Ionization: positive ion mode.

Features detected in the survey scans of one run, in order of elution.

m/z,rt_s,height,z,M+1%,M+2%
397.353,923,7.5e1,-,-,-
158.973,923,6.8e1,-,-,-
581.461,923,6.0e1,-,-,-
785.497,923,5.0e1,-,-,-
511.386,923,4.9e1,-,-,-
760.574,923,4.1e1,-,-,-
241.892,923,4.0e1,-,-,-
143.967,924,1.9e2,-,-,-
141.966,924,1.6e2,-,-,-
656.608,924,1.2e2,-,-,-
637.648,924,1.1e2,-,-,-
582.501,924,9.8e1,-,-,-
145.962,924,8.4e1,-,-,-
392.323,924,6.4e1,-,-,-
431.342,924,6.1e1,-,-,-
691.682,924,4.6e1,-,-,-
405.327,924,4.2e1,-,-,-
141.002,924,1.6e2,-,-,-
810.537,924,1.5e2,1,59,-
451.407,924,1.3e2,-,-,-
500.525,924,8.8e1,-,-,-
349.276,924,6.7e1,-,-,-
444.459,924,5.6e1,-,-,-
368.318,924,5.0e1,-,-,-
283.286,924,4.5e1,-,-,-
382.344,924,4.3e1,-,-,-
156.999,924,4.3e1,-,-,-
111.330,924,4.1e1,-,-,-
555.577,925,1.0e2,-,-,-
457.457,925,8.1e1,-,-,-
354.307,925,5.9e1,-,-,-
744.575,925,5.0e1,-,-,-
703.552,925,4.4e1,-,-,-
573.520,925,1.3e2,-,-,-
515.440,925,1.2e2,-,-,-
459.363,925,1.0e2,-,-,-
596.512,925,1.0e2,-,-,-
541.453,925,9.8e1,-,-,-
661.652,925,8.5e1,-,-,-
625.649,925,7.5e1,-,-,-
